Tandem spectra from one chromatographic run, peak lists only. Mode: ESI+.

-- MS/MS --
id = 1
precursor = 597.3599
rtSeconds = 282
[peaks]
(111.1096, 6)
(121.1022, 5)
(133.0851, 7)
(135.0778, 7)
(139.0742, 6)
(153.0873, 5)
(161.1399, 5)
(177.1217, 5)
(195.0981, 5)
(203.1046, 8)
(219.1077, 7)
(263.0945, 8)
(306.1395, 6)
(337.2206, 5)
(353.2214, 6)
(367.1741, 5)
(380.2102, 5)
(389.2010, 5)
(401.2214, 5)
(407.2040, 7)
(409.1852, 6)
(410.1893, 6)
(410.2778, 6)
(423.1877, 8)
(452.2441, 5)
(465.2801, 5)
(502.2926, 5)
(508.2708, 8)
(533.2999, 5)
(559.3055, 6)
(580.3437, 6)
(583.3517, 6)
(594.3394, 12)
(595.2732, 6)
(595.3432, 46)
(597.3586, 100)

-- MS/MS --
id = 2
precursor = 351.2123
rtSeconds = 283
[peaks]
(81.0675, 4)
(95.0925, 3)
(97.1017, 5)
(99.0781, 3)
(121.1005, 3)
(123.0818, 4)
(125.0559, 3)
(139.1160, 5)
(149.1039, 3)
(159.1341, 4)
(165.1275, 3)
(167.0990, 5)
(171.0237, 4)
(175.0824, 3)
(177.1317, 6)
(178.1219, 4)
(179.1073, 3)
(184.0883, 3)
(199.1619, 4)
(217.1558, 3)
(226.1135, 4)
(235.1648, 3)
(237.1623, 3)
(239.0657, 4)
(253.0956, 4)
(253.2010, 4)
(270.1233, 3)
(270.1936, 3)
(274.0979, 3)
(291.2003, 6)
(323.1870, 3)
(330.7042, 4)
(333.1887, 7)
(333.2096, 6)
(349.1986, 26)
(351.2134, 100)

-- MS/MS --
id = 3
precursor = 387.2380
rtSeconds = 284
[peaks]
(83.0903, 6)
(99.0792, 16)
(106.0846, 5)
(122.0299, 7)
(124.0805, 5)
(125.0598, 5)
(130.1127, 5)
(149.1298, 8)
(157.1006, 6)
(158.0940, 6)
(165.1295, 9)
(167.1064, 12)
(179.1064, 6)
(184.0764, 6)
(210.0885, 6)
(217.1115, 8)
(223.0907, 5)
(227.1237, 5)
(259.0361, 6)
(261.1495, 6)
(280.1139, 6)
(302.1677, 5)
(312.2240, 5)
(313.1129, 7)
(331.6869, 6)
(337.0941, 6)
(343.2298, 6)
(349.2291, 6)
(352.2650, 5)
(353.2751, 17)
(369.3152, 5)
(379.1394, 6)
(385.2455, 8)
(385.3020, 6)
(385.3437, 5)
(387.2392, 100)

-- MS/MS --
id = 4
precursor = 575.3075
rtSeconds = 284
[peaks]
(89.0567, 15)
(99.0768, 14)
(125.0939, 17)
(133.0824, 14)
(157.0783, 12)
(165.0973, 13)
(168.1080, 13)
(169.1208, 14)
(171.0949, 15)
(172.1063, 13)
(177.1152, 20)
(213.1081, 36)
(227.1275, 92)
(228.1283, 12)
(245.1330, 12)
(293.2187, 14)
(369.1906, 19)
(383.2081, 37)
(387.2036, 47)
(388.2012, 16)
(397.2257, 13)
(401.2193, 27)
(415.2282, 17)
(416.2251, 12)
(437.2506, 14)
(519.3360, 14)
(521.3409, 14)
(537.3356, 14)
(539.2950, 57)
(540.2852, 18)
(557.2903, 34)
(558.2971, 19)
(572.3665, 14)
(573.2850, 21)
(573.3459, 48)
(575.3111, 100)

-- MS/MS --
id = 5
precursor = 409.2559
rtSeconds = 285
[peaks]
(83.0470, 1)
(109.0999, 2)
(109.1125, 2)
(121.1083, 2)
(124.0531, 1)
(127.1109, 2)
(139.0729, 2)
(155.1068, 2)
(171.1372, 7)
(181.0518, 1)
(191.1366, 2)
(193.1633, 2)
(203.1458, 2)
(223.1309, 3)
(224.1254, 1)
(245.1369, 1)
(275.0777, 2)
(281.1319, 2)
(287.2038, 2)
(302.2021, 2)
(314.1171, 2)
(316.1671, 2)
(325.1757, 3)
(328.1331, 1)
(363.1760, 1)
(365.1389, 1)
(369.1964, 1)
(372.6827, 2)
(375.3143, 3)
(381.1977, 2)
(390.2708, 2)
(393.2117, 1)
(393.2470, 1)
(407.2411, 13)
(407.3037, 1)
(409.2564, 100)

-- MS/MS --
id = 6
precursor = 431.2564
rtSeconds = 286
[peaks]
(83.0440, 10)
(113.0562, 5)
(128.0598, 5)
(133.0649, 100)
(134.0698, 12)
(139.1289, 5)
(150.1361, 6)
(151.0063, 5)
(163.0654, 6)
(165.0459, 8)
(165.0973, 9)
(167.1400, 6)
(195.0922, 5)
(209.1389, 7)
(229.1423, 5)
(233.1199, 6)
(235.0939, 13)
(245.1371, 7)
(250.1465, 5)
(259.1300, 7)
(265.0273, 6)
(275.1590, 6)
(277.0963, 8)
(279.1449, 7)
(287.1141, 8)
(297.1355, 39)
(298.1364, 8)
(315.2211, 7)
(317.1678, 5)
(335.2198, 7)
(355.1785, 6)
(385.2037, 7)
(414.7034, 7)
(417.2559, 6)
(429.2073, 9)
(429.2703, 30)

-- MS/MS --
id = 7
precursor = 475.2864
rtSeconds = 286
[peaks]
(107.0912, 5)
(110.1044, 6)
(113.0963, 4)
(149.0632, 4)
(161.0966, 7)
(165.0914, 5)
(175.0726, 5)
(178.0567, 5)
(189.1189, 5)
(191.1038, 5)
(209.0499, 4)
(233.0803, 5)
(245.0764, 6)
(249.1268, 7)
(268.8517, 5)
(270.1097, 6)
(273.2260, 5)
(285.1821, 6)
(306.1656, 6)
(317.1545, 6)
(332.1546, 5)
(333.2275, 5)
(335.1884, 5)
(352.1613, 6)
(353.2026, 5)
(377.1937, 5)
(391.2035, 5)
(405.1624, 4)
(415.1990, 5)
(457.3724, 5)
(459.3068, 8)
(469.1957, 5)
(472.2728, 6)
(473.2312, 11)
(473.2856, 16)
(475.2870, 100)

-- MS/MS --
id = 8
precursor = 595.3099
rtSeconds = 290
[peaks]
(89.0562, 10)
(109.0703, 5)
(111.0762, 4)
(117.0884, 5)
(133.0847, 8)
(137.0926, 6)
(139.0700, 6)
(165.0825, 5)
(165.1264, 5)
(190.1190, 5)
(229.1187, 5)
(275.1948, 5)
(279.1279, 8)
(285.0160, 5)
(287.0564, 6)
(293.2113, 7)
(337.2227, 6)
(344.1797, 5)
(351.2208, 5)
(377.2937, 6)
(387.2120, 7)
(407.2206, 8)
(435.1976, 5)
(493.2889, 6)
(534.1025, 5)
(551.3514, 6)
(557.3090, 8)
(575.3599, 5)
(584.3338, 6)
(591.3726, 6)
(591.7391, 5)
(592.3140, 9)
(592.3522, 14)
(592.4217, 16)
(593.3264, 42)
(595.3134, 100)

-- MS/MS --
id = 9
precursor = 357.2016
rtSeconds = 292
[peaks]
(95.0826, 4)
(107.0903, 5)
(110.1049, 5)
(111.0783, 4)
(123.0427, 5)
(124.1165, 5)
(125.1008, 4)
(133.0809, 5)
(139.1109, 6)
(149.0583, 6)
(151.1484, 6)
(155.1013, 6)
(165.0052, 4)
(167.1259, 6)
(169.0633, 6)
(179.1424, 5)
(194.1246, 8)
(201.0732, 4)
(207.1379, 8)
(207.1671, 5)
(211.1303, 5)
(217.1407, 5)
(236.1132, 10)
(239.1337, 4)
(285.1500, 5)
(293.1481, 5)
(301.1673, 6)
(321.2082, 4)
(323.2463, 6)
(325.2136, 6)
(327.2296, 4)
(333.1690, 5)
(338.1892, 4)
(355.2361, 7)
(355.2868, 6)
(357.2047, 100)

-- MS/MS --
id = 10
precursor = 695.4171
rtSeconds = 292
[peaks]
(89.0622, 9)
(97.0657, 4)
(98.9836, 5)
(133.0843, 6)
(155.1032, 12)
(157.1235, 5)
(161.0972, 4)
(169.0218, 4)
(181.0835, 6)
(195.1012, 5)
(205.0363, 4)
(210.0807, 4)
(217.0718, 5)
(240.1096, 5)
(246.1264, 4)
(255.0843, 4)
(280.1814, 5)
(295.2213, 6)
(316.2849, 5)
(348.1868, 5)
(360.1684, 4)
(361.7304, 4)
(367.2061, 7)
(379.2363, 8)
(412.7408, 5)
(433.2241, 7)
(465.2610, 4)
(530.8039, 4)
(579.3113, 4)
(692.1039, 4)
(692.3450, 7)
(692.4259, 7)
(692.7324, 4)
(693.3649, 17)
(693.4182, 9)
(695.4186, 100)

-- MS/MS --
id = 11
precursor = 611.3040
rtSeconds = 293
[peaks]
(87.0429, 2)
(89.0567, 3)
(107.0871, 2)
(115.0740, 2)
(133.0896, 3)
(135.0794, 2)
(137.0950, 2)
(141.0892, 2)
(173.1189, 2)
(175.1138, 3)
(177.1113, 3)
(197.0797, 2)
(203.0903, 2)
(209.1543, 2)
(211.0926, 5)
(214.1178, 2)
(227.1342, 2)
(229.1489, 2)
(237.1416, 2)
(285.0200, 3)
(335.2142, 2)
(349.1655, 2)
(414.2793, 2)
(423.1955, 17)
(424.2012, 2)
(437.2225, 5)
(438.2159, 3)
(439.2015, 3)
(581.3701, 2)
(591.3568, 3)
(595.2400, 2)
(608.3122, 2)
(608.3636, 3)
(609.3143, 7)
(609.3542, 9)
(611.3057, 100)

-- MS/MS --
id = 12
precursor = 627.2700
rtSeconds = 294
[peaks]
(89.0562, 20)
(115.0750, 8)
(125.0935, 8)
(133.0867, 13)
(146.0905, 7)
(161.1160, 8)
(165.0893, 9)
(167.1001, 8)
(175.1302, 10)
(213.1111, 11)
(215.1768, 9)
(219.1088, 8)
(221.1292, 10)
(227.0679, 8)
(227.1259, 19)
(231.0547, 17)
(263.0829, 11)
(275.9373, 7)
(299.1397, 10)
(301.1019, 7)
(304.2148, 7)
(347.8537, 7)
(437.2043, 7)
(439.1638, 15)
(453.1766, 9)
(457.1721, 12)
(541.0151, 8)
(560.8375, 7)
(609.4099, 9)
(611.3555, 11)
(624.0305, 75)
(624.2991, 10)
(624.3321, 10)
(625.0432, 9)
(625.3226, 24)
(627.2714, 100)

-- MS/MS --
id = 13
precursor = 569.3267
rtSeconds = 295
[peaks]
(89.0585, 25)
(109.1001, 7)
(113.0622, 7)
(117.0924, 7)
(126.0541, 6)
(135.1143, 8)
(139.1050, 7)
(143.1023, 8)
(160.1082, 16)
(165.0874, 9)
(171.1092, 12)
(177.1072, 9)
(191.1454, 6)
(199.1031, 6)
(209.1171, 7)
(227.1289, 10)
(245.1367, 18)
(247.0855, 8)
(249.1418, 7)
(291.1955, 12)
(359.1033, 8)
(371.2335, 8)
(379.1720, 7)
(399.2347, 8)
(409.2200, 8)
(508.3314, 8)
(531.3306, 7)
(551.3577, 6)
(553.3010, 9)
(553.3295, 9)
(554.4250, 6)
(566.3941, 8)
(567.2767, 18)
(567.3236, 17)
(567.3597, 24)
(569.3297, 100)

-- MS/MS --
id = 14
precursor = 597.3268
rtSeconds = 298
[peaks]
(95.0476, 3)
(97.0693, 3)
(99.0812, 5)
(115.0703, 2)
(131.0847, 3)
(133.0830, 3)
(144.0746, 4)
(153.0845, 3)
(156.0097, 2)
(176.0919, 2)
(177.1159, 2)
(179.1351, 3)
(189.1187, 4)
(193.1169, 5)
(194.0878, 3)
(211.0941, 3)
(222.1476, 2)
(227.1232, 7)
(243.0453, 3)
(266.1436, 4)
(267.0726, 2)
(267.1303, 3)
(283.1560, 4)
(351.1811, 5)
(397.2254, 4)
(409.2260, 13)
(410.2195, 6)
(413.2227, 6)
(437.2187, 9)
(564.3599, 3)
(573.0773, 3)
(594.3439, 6)
(594.4191, 2)
(594.6802, 2)
(595.3452, 57)
(597.3246, 100)

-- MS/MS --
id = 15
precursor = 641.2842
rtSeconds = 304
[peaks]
(89.0584, 12)
(102.0689, 13)
(133.0849, 35)
(143.1056, 11)
(171.0963, 10)
(173.0133, 9)
(209.1148, 12)
(227.0636, 24)
(227.1259, 34)
(245.1387, 10)
(263.0788, 33)
(281.0890, 12)
(331.1857, 24)
(332.1956, 11)
(333.2028, 11)
(335.2164, 56)
(336.2220, 15)
(337.2265, 14)
(341.1017, 9)
(369.2129, 12)
(371.2113, 14)
(441.2447, 10)
(453.1747, 28)
(454.1843, 15)
(471.1921, 19)
(501.3099, 8)
(623.3787, 12)
(625.3625, 9)
(626.3413, 10)
(634.5804, 9)
(637.3691, 10)
(638.3451, 20)
(638.4090, 13)
(638.7637, 11)
(639.3323, 38)
(641.2844, 100)

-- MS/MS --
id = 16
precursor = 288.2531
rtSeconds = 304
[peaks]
(81.0699, 5)
(85.0639, 5)
(85.0990, 5)
(88.0739, 39)
(89.0781, 6)
(95.0838, 4)
(106.0841, 79)
(107.0496, 5)
(107.0870, 9)
(108.0896, 3)
(109.1022, 5)
(116.0588, 4)
(141.0049, 3)
(142.0658, 5)
(145.0993, 4)
(147.1136, 4)
(149.1334, 4)
(159.1169, 3)
(162.0912, 6)
(165.1583, 4)
(172.0794, 6)
(176.1137, 4)
(189.1307, 5)
(215.1793, 3)
(220.0820, 7)
(223.0813, 4)
(227.1987, 17)
(228.2020, 7)
(245.1939, 4)
(251.1999, 3)
(259.0711, 3)
(268.2941, 4)
(271.2497, 8)
(281.1551, 4)
(285.1098, 5)
(288.2540, 100)

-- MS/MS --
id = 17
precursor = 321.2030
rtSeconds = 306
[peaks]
(97.1025, 7)
(113.0934, 4)
(115.0524, 4)
(131.0869, 4)
(133.0680, 8)
(134.1028, 4)
(139.0728, 5)
(144.0884, 5)
(145.0553, 6)
(153.0573, 7)
(163.1122, 4)
(175.0760, 8)
(176.0626, 5)
(176.0826, 9)
(177.0929, 14)
(181.0708, 4)
(185.0778, 5)
(194.0707, 5)
(201.0941, 5)
(205.1133, 6)
(205.1584, 4)
(207.0823, 6)
(213.1154, 7)
(223.1168, 8)
(234.1009, 5)
(244.1046, 7)
(245.0675, 6)
(245.1040, 5)
(246.0641, 5)
(255.2127, 4)
(259.1649, 5)
(263.0757, 8)
(263.1687, 7)
(270.0667, 4)
(311.6688, 4)
(321.2020, 100)

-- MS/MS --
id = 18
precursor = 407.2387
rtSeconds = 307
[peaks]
(81.0672, 6)
(97.0644, 6)
(97.0997, 6)
(121.0992, 5)
(123.0545, 4)
(125.0577, 4)
(137.0632, 4)
(164.0798, 4)
(179.1306, 4)
(189.0266, 4)
(189.1220, 5)
(191.1066, 4)
(195.1044, 4)
(199.0494, 4)
(216.1322, 4)
(221.1142, 5)
(231.0885, 4)
(235.0876, 4)
(250.1561, 4)
(253.0665, 4)
(267.2152, 5)
(285.1210, 4)
(289.1483, 4)
(303.2651, 4)
(304.1843, 4)
(305.1677, 4)
(309.1804, 5)
(349.1742, 4)
(366.3163, 4)
(367.1544, 6)
(378.1848, 4)
(388.1364, 4)
(391.1690, 5)
(405.2260, 12)
(405.2732, 85)
(407.2380, 100)

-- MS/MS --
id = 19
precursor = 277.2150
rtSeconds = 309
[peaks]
(93.0684, 8)
(94.0674, 9)
(95.0498, 10)
(107.0813, 12)
(119.0634, 7)
(121.0997, 11)
(135.1148, 12)
(137.1312, 9)
(143.0844, 9)
(149.1344, 22)
(150.1011, 7)
(151.1105, 12)
(153.0863, 8)
(157.0986, 8)
(161.1294, 7)
(163.1535, 9)
(165.1260, 9)
(175.1433, 9)
(183.1022, 7)
(189.1416, 10)
(195.1426, 10)
(197.1022, 10)
(199.1719, 10)
(203.1309, 7)
(219.1443, 8)
(220.1196, 9)
(231.2100, 13)
(235.1621, 7)
(240.1280, 7)
(248.1968, 8)
(249.2302, 11)
(258.1304, 8)
(259.2029, 11)
(267.1750, 10)
(269.1056, 8)
(277.2169, 100)

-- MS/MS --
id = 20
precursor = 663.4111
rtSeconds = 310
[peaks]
(83.0444, 14)
(106.0693, 14)
(161.1207, 15)
(167.0861, 14)
(177.1122, 21)
(183.0981, 15)
(191.1148, 14)
(197.0566, 14)
(209.0809, 14)
(211.0627, 18)
(229.0736, 37)
(247.0863, 16)
(255.0911, 26)
(269.1058, 30)
(283.1725, 13)
(285.1082, 22)
(287.1134, 18)
(289.1983, 13)
(309.1711, 16)
(335.2210, 67)
(336.2247, 25)
(349.1950, 24)
(351.1983, 38)
(351.2426, 18)
(353.1743, 17)
(353.2054, 15)
(369.1954, 100)
(370.1842, 20)
(387.2039, 21)
(415.2269, 18)
(415.2774, 13)
(469.7600, 16)
(505.3139, 14)
(660.3537, 16)
(661.3860, 40)
(663.4086, 95)

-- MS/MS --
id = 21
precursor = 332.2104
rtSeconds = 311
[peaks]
(79.0573, 63)
(81.0697, 32)
(85.0279, 35)
(93.0620, 55)
(97.9904, 40)
(99.0802, 32)
(109.0942, 32)
(134.1032, 63)
(139.1074, 44)
(144.0896, 36)
(173.1185, 81)
(175.1441, 32)
(176.0836, 33)
(191.1060, 51)
(201.1588, 36)
(217.0656, 62)
(229.0762, 45)
(229.1950, 36)
(235.1703, 46)
(241.1066, 35)
(246.1743, 32)
(247.0861, 77)
(249.0766, 31)
(251.0824, 32)
(255.1149, 36)
(266.1475, 37)
(272.1563, 41)
(273.0836, 37)
(273.2104, 35)
(277.2216, 100)
(285.0957, 67)
(285.1989, 33)
(295.2260, 86)
(299.2035, 44)
(309.9248, 38)
(312.2834, 36)

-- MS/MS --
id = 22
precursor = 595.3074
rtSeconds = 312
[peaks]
(89.0583, 10)
(124.0795, 5)
(131.0628, 4)
(133.0825, 7)
(166.0835, 5)
(167.1068, 5)
(173.1112, 4)
(177.1156, 9)
(181.1248, 3)
(201.1116, 4)
(205.1471, 3)
(211.1288, 5)
(213.1328, 4)
(265.1487, 4)
(293.2059, 6)
(323.2465, 3)
(335.2178, 8)
(361.2076, 4)
(385.2166, 3)
(403.9031, 3)
(405.2265, 4)
(407.1973, 4)
(421.2344, 4)
(437.2017, 5)
(461.2592, 6)
(478.2611, 3)
(539.3159, 4)
(579.3391, 5)
(581.3764, 4)
(592.3687, 9)
(592.4114, 6)
(592.9422, 3)
(593.1971, 4)
(593.3337, 25)
(593.6684, 4)
(595.3132, 100)

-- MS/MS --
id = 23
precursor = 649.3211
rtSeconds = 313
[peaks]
(89.0583, 4)
(101.0954, 5)
(133.0863, 10)
(138.0968, 6)
(185.1188, 4)
(217.1253, 5)
(227.1295, 4)
(335.2189, 100)
(336.2205, 12)
(337.1067, 4)
(337.2368, 9)
(349.1996, 4)
(423.1985, 4)
(437.2094, 4)
(462.2267, 4)
(646.4188, 4)
(647.3891, 17)
(647.7153, 5)
(649.3172, 23)

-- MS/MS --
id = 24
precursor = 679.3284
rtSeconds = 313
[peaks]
(99.0821, 11)
(125.0933, 14)
(133.0847, 31)
(134.1095, 13)
(177.1111, 15)
(184.1097, 12)
(188.0947, 15)
(211.0971, 13)
(227.1233, 23)
(235.2378, 13)
(237.1096, 13)
(249.1154, 11)
(263.1299, 11)
(277.2124, 13)
(335.2150, 39)
(349.1526, 34)
(349.1967, 20)
(351.1711, 17)
(365.1941, 24)
(365.2329, 16)
(367.1617, 12)
(369.2599, 25)
(383.1631, 12)
(416.2519, 11)
(428.2677, 15)
(491.2830, 12)
(492.2469, 11)
(611.3965, 11)
(657.3659, 15)
(676.3455, 14)
(676.4178, 12)
(676.4558, 14)
(677.0750, 30)
(677.3443, 36)
(677.4044, 46)
(679.3369, 100)

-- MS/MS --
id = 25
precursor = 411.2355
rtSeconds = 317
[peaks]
(78.0449, 5)
(91.0507, 7)
(93.0658, 9)
(101.0565, 7)
(123.0936, 6)
(125.0855, 8)
(141.0309, 5)
(149.1424, 8)
(157.0961, 5)
(171.0854, 5)
(193.0877, 5)
(199.1496, 8)
(207.1402, 6)
(211.0775, 15)
(240.1107, 7)
(241.1959, 6)
(255.1948, 7)
(257.0405, 15)
(269.0107, 6)
(277.1811, 9)
(279.1347, 9)
(288.1458, 6)
(296.1445, 6)
(304.1765, 5)
(333.2505, 7)
(337.1600, 9)
(337.2465, 6)
(363.1467, 8)
(365.7140, 6)
(369.1945, 6)
(380.1896, 6)
(391.2484, 6)
(409.2217, 8)
(409.2470, 9)
(409.2946, 7)
(411.2389, 100)

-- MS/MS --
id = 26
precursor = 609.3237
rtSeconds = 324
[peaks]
(95.0481, 4)
(97.1010, 3)
(99.0810, 4)
(109.0998, 3)
(123.0811, 3)
(133.0854, 7)
(151.1058, 4)
(153.0680, 4)
(185.1221, 4)
(195.0964, 3)
(225.1005, 3)
(227.1235, 4)
(251.1304, 4)
(267.0888, 4)
(267.1575, 3)
(270.1419, 4)
(279.1760, 4)
(291.2027, 3)
(303.1187, 3)
(319.6919, 3)
(330.1121, 3)
(398.2293, 4)
(421.2188, 10)
(435.2864, 3)
(437.2326, 6)
(565.3229, 5)
(574.3604, 3)
(588.3967, 4)
(599.3759, 3)
(606.2973, 3)
(606.3569, 10)
(606.4188, 6)
(607.2985, 5)
(607.3460, 8)
(607.4211, 7)
(609.3256, 100)

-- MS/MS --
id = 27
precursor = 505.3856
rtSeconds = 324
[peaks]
(97.0662, 5)
(109.0662, 4)
(141.0898, 5)
(208.1368, 5)
(215.1107, 4)
(225.0975, 18)
(331.2225, 5)
(349.2129, 6)
(350.3159, 100)
(351.3206, 27)
(352.3272, 5)
(431.9954, 5)
(459.1640, 4)
(485.3245, 11)
(486.3207, 5)
(502.3058, 7)
(502.3323, 7)
(503.3239, 29)
(503.3933, 4)
(505.3873, 96)

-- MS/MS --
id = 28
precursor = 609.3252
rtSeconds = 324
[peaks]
(89.0604, 10)
(93.0666, 5)
(107.0825, 3)
(111.0437, 4)
(125.0987, 5)
(133.0883, 5)
(139.0793, 3)
(154.0811, 4)
(160.1051, 4)
(161.0956, 5)
(167.0266, 3)
(175.1098, 3)
(177.1112, 6)
(189.1273, 3)
(195.0977, 4)
(211.0929, 8)
(217.0387, 5)
(219.1439, 6)
(231.1365, 4)
(311.2250, 4)
(312.1815, 3)
(333.2167, 4)
(369.2159, 3)
(419.2466, 5)
(421.2208, 10)
(422.2209, 4)
(425.3240, 4)
(437.2177, 8)
(449.2534, 4)
(497.2866, 4)
(505.3125, 4)
(568.3325, 4)
(606.4345, 5)
(607.3445, 14)
(607.4053, 25)
(609.3259, 100)

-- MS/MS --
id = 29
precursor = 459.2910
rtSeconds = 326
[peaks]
(94.0721, 3)
(111.0792, 5)
(111.1180, 3)
(119.0832, 2)
(125.0982, 3)
(127.1139, 3)
(131.0777, 3)
(147.1110, 5)
(163.1106, 3)
(177.1093, 3)
(177.1616, 4)
(191.1818, 3)
(218.1348, 3)
(225.0883, 3)
(271.8397, 3)
(273.1471, 3)
(274.1470, 3)
(281.2243, 3)
(287.1525, 3)
(293.1755, 3)
(293.2177, 3)
(300.2050, 3)
(314.2206, 3)
(344.2039, 3)
(365.1408, 3)
(379.2056, 3)
(387.1464, 3)
(391.1069, 3)
(422.3483, 3)
(440.1428, 4)
(441.3491, 4)
(444.2679, 3)
(457.2909, 9)
(457.3213, 13)
(457.3668, 7)
(459.2934, 100)

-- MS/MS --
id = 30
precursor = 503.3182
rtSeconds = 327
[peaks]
(83.0821, 6)
(89.0626, 3)
(93.0711, 4)
(97.0972, 3)
(127.1105, 3)
(133.1018, 3)
(137.1333, 6)
(143.0677, 4)
(145.0990, 3)
(151.1088, 7)
(173.1313, 3)
(199.1686, 3)
(225.0983, 18)
(262.2468, 4)
(282.2730, 4)
(289.1363, 3)
(329.2051, 3)
(345.2292, 3)
(348.2962, 5)
(350.3166, 54)
(350.7725, 4)
(351.3190, 16)
(358.2397, 3)
(371.2194, 3)
(390.9031, 3)
(397.6563, 5)
(407.3177, 3)
(432.1887, 4)
(435.3135, 3)
(440.1824, 3)
(467.2631, 3)
(500.2964, 5)
(500.8126, 4)
(501.2418, 4)
(501.3172, 30)
(503.3232, 100)

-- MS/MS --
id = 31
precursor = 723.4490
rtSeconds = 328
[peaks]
(95.0496, 3)
(109.0751, 4)
(125.0949, 5)
(129.1076, 3)
(133.0810, 5)
(143.1045, 4)
(153.0904, 4)
(165.0875, 6)
(182.1190, 3)
(191.1265, 4)
(227.1247, 6)
(236.9890, 3)
(249.1681, 4)
(335.1834, 4)
(375.7383, 4)
(391.2450, 7)
(411.2379, 6)
(413.2023, 4)
(415.2318, 9)
(417.2711, 4)
(446.2399, 3)
(467.3277, 4)
(478.2991, 4)
(480.2604, 3)
(597.1734, 3)
(657.3782, 3)
(686.4206, 4)
(691.4440, 6)
(710.4555, 3)
(720.3735, 7)
(720.4266, 12)
(720.4847, 8)
(720.6334, 4)
(721.3935, 11)
(721.4653, 18)
(723.4406, 100)

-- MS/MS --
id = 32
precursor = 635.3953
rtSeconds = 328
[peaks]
(87.0786, 5)
(89.0603, 7)
(107.0845, 8)
(131.0872, 10)
(153.0867, 7)
(155.0945, 9)
(184.0740, 9)
(193.1183, 7)
(205.0874, 5)
(227.1264, 7)
(227.2018, 6)
(243.1206, 6)
(248.0941, 6)
(251.1199, 7)
(293.2093, 12)
(315.1922, 8)
(321.1734, 7)
(323.1847, 10)
(327.1918, 9)
(335.2118, 7)
(350.3132, 10)
(360.1617, 8)
(365.2247, 7)
(415.2351, 7)
(417.2252, 6)
(443.2063, 6)
(445.2816, 6)
(463.2357, 8)
(519.2449, 7)
(524.2469, 7)
(535.2790, 6)
(632.4269, 18)
(633.3638, 25)
(633.4164, 20)
(633.8918, 8)
(635.3988, 100)

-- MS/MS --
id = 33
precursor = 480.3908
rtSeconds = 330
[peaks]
(113.0609, 4)
(113.1023, 3)
(114.0600, 3)
(121.1032, 4)
(133.0838, 5)
(143.0813, 4)
(143.0995, 4)
(158.0995, 4)
(177.1124, 4)
(193.1065, 4)
(199.1659, 16)
(200.0964, 5)
(200.1736, 5)
(241.1811, 4)
(243.1419, 5)
(281.3024, 4)
(282.2942, 7)
(324.3390, 6)
(326.6825, 4)
(333.1944, 4)
(350.3151, 59)
(351.1815, 4)
(351.3163, 13)
(353.2287, 3)
(398.9168, 4)
(405.1487, 4)
(406.1552, 4)
(421.1971, 4)
(421.3622, 3)
(423.1670, 3)
(477.3141, 6)
(478.2916, 3)
(478.3159, 4)
(478.3715, 4)
(478.4162, 26)
(480.3897, 100)

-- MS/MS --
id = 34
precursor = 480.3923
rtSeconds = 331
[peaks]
(127.0699, 3)
(133.0871, 8)
(135.0812, 4)
(145.0964, 5)
(149.1356, 3)
(163.0391, 4)
(185.1296, 5)
(199.1147, 4)
(199.1681, 20)
(200.1063, 15)
(200.1808, 3)
(219.1369, 4)
(221.0719, 3)
(239.1595, 3)
(240.2683, 3)
(243.1413, 4)
(259.1713, 3)
(281.2938, 6)
(282.2807, 4)
(305.2324, 3)
(325.1791, 4)
(350.3138, 55)
(350.3712, 6)
(351.3185, 21)
(358.1953, 3)
(376.1899, 3)
(387.1461, 6)
(388.1451, 3)
(403.2517, 4)
(473.2841, 4)
(477.2997, 4)
(477.3651, 5)
(478.2600, 7)
(478.3273, 5)
(478.4088, 13)
(480.3898, 100)

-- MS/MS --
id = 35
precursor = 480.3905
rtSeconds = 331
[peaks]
(99.0402, 3)
(111.0876, 3)
(125.0957, 6)
(142.0831, 5)
(143.0676, 4)
(166.1014, 3)
(175.1012, 5)
(199.1705, 8)
(200.1006, 16)
(200.1747, 5)
(209.1586, 3)
(213.1105, 3)
(217.1270, 3)
(224.1584, 4)
(261.1024, 5)
(281.2958, 13)
(282.2960, 3)
(317.1973, 3)
(345.2192, 3)
(350.3167, 55)
(351.3200, 19)
(368.3330, 6)
(381.2495, 3)
(387.1677, 5)
(417.3591, 3)
(423.1553, 4)
(428.1731, 5)
(433.2687, 3)
(448.2981, 3)
(455.0356, 3)
(463.3471, 3)
(471.1634, 5)
(476.1728, 4)
(477.3293, 5)
(478.4128, 11)
(480.3922, 100)

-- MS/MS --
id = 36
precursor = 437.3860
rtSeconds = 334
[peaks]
(83.0531, 1)
(89.0561, 1)
(97.0591, 1)
(139.0794, 3)
(147.0515, 1)
(147.1147, 2)
(155.0790, 2)
(157.0960, 18)
(158.0956, 2)
(167.1027, 1)
(177.0898, 1)
(179.1520, 1)
(193.1252, 2)
(198.1248, 1)
(211.1683, 2)
(221.1886, 1)
(227.1309, 1)
(229.1620, 1)
(263.1751, 1)
(265.1823, 2)
(277.1701, 1)
(287.2010, 1)
(325.3240, 1)
(338.1696, 1)
(375.1674, 1)
(391.3039, 1)
(403.2628, 1)
(405.2905, 1)
(416.3120, 2)
(423.3284, 2)
(427.6679, 2)
(433.1984, 1)
(435.2732, 4)
(435.3194, 9)
(435.3676, 13)
(437.3859, 100)

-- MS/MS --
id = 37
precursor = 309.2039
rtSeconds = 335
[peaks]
(81.0331, 5)
(99.0811, 14)
(123.0427, 12)
(125.0941, 7)
(139.0764, 6)
(139.1371, 5)
(149.0965, 6)
(151.1095, 4)
(173.1338, 7)
(179.1066, 5)
(192.1455, 5)
(193.1221, 100)
(194.1201, 8)
(198.1167, 4)
(226.0974, 5)
(275.1966, 4)
(291.1992, 21)
(292.2013, 6)
(293.2168, 13)
(309.2053, 11)

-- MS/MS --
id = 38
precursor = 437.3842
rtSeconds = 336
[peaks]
(79.0528, 2)
(81.0633, 1)
(93.0706, 1)
(97.0649, 1)
(99.0825, 1)
(113.0653, 1)
(115.0566, 1)
(125.1010, 1)
(129.0904, 1)
(135.1152, 1)
(139.0882, 2)
(151.1118, 1)
(155.0762, 1)
(155.1039, 1)
(157.0962, 20)
(166.0354, 1)
(183.0420, 1)
(188.0978, 1)
(201.1375, 1)
(227.1894, 1)
(235.1277, 1)
(240.2667, 1)
(242.1973, 1)
(246.1557, 1)
(247.1220, 1)
(247.1615, 1)
(325.3175, 2)
(350.3287, 1)
(381.0313, 1)
(403.2511, 1)
(420.3184, 2)
(435.2259, 3)
(435.2692, 3)
(435.3151, 10)
(435.3664, 8)
(437.3862, 100)

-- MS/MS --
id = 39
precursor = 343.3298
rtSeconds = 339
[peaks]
(282.2783, 100)
(283.2809, 9)
(284.2870, 5)
(326.3066, 7)
(341.2060, 5)
(343.3319, 70)

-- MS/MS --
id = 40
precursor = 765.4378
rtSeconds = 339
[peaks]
(90.0580, 8)
(93.0683, 19)
(125.0954, 8)
(139.0739, 8)
(209.1394, 12)
(211.0902, 11)
(224.0982, 8)
(227.1984, 21)
(251.1290, 16)
(265.1271, 8)
(277.2171, 10)
(316.1703, 8)
(329.1639, 11)
(351.2219, 12)
(389.7623, 9)
(390.2579, 11)
(403.2448, 8)
(423.3037, 8)
(437.6839, 9)
(459.1419, 9)
(477.2750, 10)
(567.2432, 9)
(577.2819, 9)
(606.3490, 9)
(626.8294, 8)
(650.3891, 10)
(747.2997, 11)
(749.4656, 12)
(757.4570, 12)
(761.4590, 8)
(762.4037, 10)
(762.5218, 8)
(763.4185, 39)
(763.4626, 22)
(763.5164, 23)
(765.4442, 100)
